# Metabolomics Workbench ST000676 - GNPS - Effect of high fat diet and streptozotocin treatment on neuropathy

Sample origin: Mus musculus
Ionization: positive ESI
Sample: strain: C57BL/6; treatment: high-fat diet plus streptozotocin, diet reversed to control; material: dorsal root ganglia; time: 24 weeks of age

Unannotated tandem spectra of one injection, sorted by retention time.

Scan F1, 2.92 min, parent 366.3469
# mz	RA
59.063	137
88.114	999
279.094	35
366.348	126

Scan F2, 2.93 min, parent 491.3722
# mz	RA
59.062	17
85.103	19
87.047	20
89.061	79
127.096	12
133.087	71
133.097	14
161.119	14
177.108	18
221.141	51
243.159	13
305.118	19
309.175	19
313.282	15
313.314	34
321.210	30
362.171	21
362.228	160
431.229	29
448.283	35
459.264	24
459.294	18
474.319	74
474.347	30
474.363	45
482.865	411
483.375	30
491.374	999

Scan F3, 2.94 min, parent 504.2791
# mz	RA
59.061	31
88.112	9
101.057	30
140.142	83
149.022	37
235.185	31
256.303	153
256.323	48
310.304	53
364.857	192
365.353	96
392.331	20
443.215	177
443.239	170
486.400	22
487.300	22
487.344	22
487.417	44
504.278	999

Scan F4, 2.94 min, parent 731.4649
# mz	RA
165.092	42
247.204	33
257.300	23
291.231	64
659.883	49
714.423	32
722.954	999
723.411	26
731.467	885

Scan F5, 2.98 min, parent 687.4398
# mz	RA
221.175	39
247.204	34
250.177	31
291.232	40
363.311	21
391.279	24
408.306	57
409.315	101
615.858	46
678.929	962
679.423	36
685.309	21
687.442	999

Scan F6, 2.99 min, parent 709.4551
# mz	RA
121.064	23
247.206	26
291.232	34
335.266	20
609.333	29
637.869	51
700.943	999
701.438	62
709.457	994

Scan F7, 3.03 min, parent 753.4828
# mz	RA
121.062	18
133.080	22
165.082	31
247.203	37
256.296	25
291.234	16
681.892	30
681.933	54
742.576	15
744.973	686
745.494	51
753.486	999

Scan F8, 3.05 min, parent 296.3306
# mz	RA
121.028	37
149.023	999
205.086	162
279.158	225
296.331	283

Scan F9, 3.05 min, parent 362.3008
# mz	RA
57.070	57
139.109	17
147.119	26
163.073	74
172.978	19
197.155	41
253.219	23
253.251	104
271.263	60
277.222	108
279.165	60
283.270	37
295.211	37
295.235	68
301.967	38
302.149	88
309.232	25
309.239	70
309.247	25
327.223	26
327.242	92
327.285	324
327.303	118
345.181	27
345.248	27
345.265	168
345.300	160
362.304	999

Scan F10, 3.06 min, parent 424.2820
# mz	RA
96.992	30
153.059	6
180.077	8
222.123	20
237.148	297
239.150	14
265.142	11
265.173	6
266.152	94
282.151	18
310.133	19
323.218	11
378.282	11
389.333	19
389.354	14
406.356	11
406.385	18
407.309	12
407.330	8
407.356	23
422.267	111
424.281	999

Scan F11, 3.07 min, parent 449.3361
# mz	RA
59.063	999
388.980	26
389.251	53
432.308	84
432.372	28

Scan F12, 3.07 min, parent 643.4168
# mz	RA
71.089	28
121.061	30
121.069	20
165.095	62
209.120	24
247.199	29
256.299	264
257.305	261
258.299	54
273.230	24
291.236	87
335.253	29
365.135	30
563.318	64
571.840	49
634.903	999
635.408	46
643.418	967

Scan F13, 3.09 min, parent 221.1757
# mz	RA
59.062	35
62.981	109
101.015	401
104.995	140
111.080	240
119.080	348
123.088	253
133.095	210
137.097	160
143.019	164
143.057	205
145.105	220
161.098	999
162.009	174
175.112	604
175.152	317
179.043	244
179.087	183
203.067	341
203.087	195
203.116	228
203.130	130
221.172	390

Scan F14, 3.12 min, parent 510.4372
# mz	RA
86.098	32
88.115	48
89.060	34
104.107	150
125.001	46
133.089	37
177.115	43
184.073	846
232.109	36
256.305	125
258.104	39
283.172	39
299.297	37
327.299	54
356.386	52
367.280	139
376.238	40
449.231	64
450.276	167
451.288	38
452.223	51
452.429	32
475.324	58
492.340	384
493.319	33
493.408	478
493.446	33
510.436	999

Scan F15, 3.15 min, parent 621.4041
# mz	RA
71.087	21
85.103	23
121.064	40
165.091	29
209.115	24
247.214	25
256.299	25
291.237	48
342.362	18
343.372	30
549.815	57
571.247	19
612.889	860
613.389	34
613.407	18
621.403	999

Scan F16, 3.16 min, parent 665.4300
# mz	RA
121.066	14
124.999	10
184.074	10
247.210	22
291.228	17
321.233	23
321.243	12
387.193	14
387.213	19
387.320	14
550.493	24
553.330	14
567.287	8
585.338	13
593.838	18
609.405	14
615.299	11
621.297	9
653.342	9
654.826	11
656.916	411
663.297	9
665.434	999

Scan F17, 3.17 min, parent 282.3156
# mz	RA
55.057	17
69.074	17
83.086	13
84.085	5
97.104	12
127.086	13
134.094	6
139.046	6
149.021	25
150.026	50
151.029	102
152.030	78
180.111	7
180.969	5
180.981	23
181.093	5
199.143	11
206.084	9
207.093	23
208.095	40
223.102	16
235.169	8
240.135	14
240.165	8
247.237	6
265.257	13
282.317	999

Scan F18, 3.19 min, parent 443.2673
# mz	RA
309.209	760
323.227	363
324.219	21
365.241	20
383.251	178
408.336	17
443.266	999

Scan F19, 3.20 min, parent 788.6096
# mz	RA
184.072	76
309.211	308
310.211	203
383.240	78
384.247	65
401.253	95
402.261	53
443.267	967
444.270	977
475.292	36
603.534	999
635.486	35
636.487	109
636.521	63
654.508	183
668.524	68
728.478	37
728.535	862
771.579	114

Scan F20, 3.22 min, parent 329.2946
# mz	RA
55.059	52
57.074	165
62.062	170
71.090	112
72.090	60
98.983	608
98.992	246
110.113	74
135.079	82
141.156	63
155.071	198
163.111	147
167.079	114
174.991	394
176.984	164
251.002	154
252.111	56
252.997	823
269.183	58
269.293	174
270.294	87
271.260	87
273.275	88
294.209	212
311.320	405
311.351	999
312.298	568
312.326	399

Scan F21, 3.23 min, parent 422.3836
# mz	RA
89.059	81
133.084	31
144.139	29
177.106	24
195.119	104
315.012	21
334.302	44
362.184	23
387.307	107
387.346	24
405.353	999
422.380	657

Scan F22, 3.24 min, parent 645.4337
# mz	RA
301.141	999
367.279	121
645.434	236

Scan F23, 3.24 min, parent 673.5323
# mz	RA
329.241	999
367.287	151
389.266	64
613.502	54
673.534	848

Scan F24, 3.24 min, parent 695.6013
# mz	RA
350.300	60
351.306	999
367.275	29
579.526	23
580.532	179
635.490	65
686.940	53
695.600	520

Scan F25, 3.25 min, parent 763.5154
# mz	RA
309.213	111
383.230	20
383.251	57
401.257	70
401.270	26
419.190	13
419.214	16
419.226	39
419.242	14
475.275	31
578.511	11
602.265	15
630.408	16
635.492	110
653.502	140
653.532	23
690.449	66
703.471	8
705.467	8
727.511	47
727.524	21
727.543	131
727.593	8
763.514	999

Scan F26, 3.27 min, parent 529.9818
# mz	RA
58.065	9
58.074	11
140.142	95
417.283	22
417.293	19
417.836	25
469.879	20
473.917	182
494.226	20
529.979	999

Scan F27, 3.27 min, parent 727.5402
# mz	RA
309.212	155
323.226	44
342.371	192
383.234	28
383.251	47
443.217	24
443.265	235
607.508	54
667.519	999
668.526	27

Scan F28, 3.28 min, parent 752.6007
# mz	RA
149.022	31
192.134	34
206.145	23
220.165	37
221.176	322
222.187	61
248.151	32
250.177	185
266.169	89
266.182	44
294.164	84
361.264	39
362.299	117
362.321	52
367.179	31
367.238	23
367.276	117
367.320	55
367.374	31
391.274	175
391.297	49
407.333	25
408.243	28
408.310	999
468.233	71
689.523	43
690.523	43
692.495	86

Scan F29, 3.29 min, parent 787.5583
# mz	RA
184.076	33
309.215	104
314.340	19
383.236	41
401.260	49
429.298	29
443.270	373
503.193	224
509.378	32
602.524	52
618.319	79
653.480	36
653.525	27
683.304	9
705.479	19
727.425	19
727.451	49
727.526	214
727.579	95
770.422	39
787.566	999

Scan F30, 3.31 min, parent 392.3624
# mz	RA
57.072	21
59.063	38
71.087	36
113.133	29
149.023	999
150.027	509
167.034	134
168.037	66
234.206	35
262.154	24
279.160	51
280.163	97
322.310	28
351.309	25
392.357	66
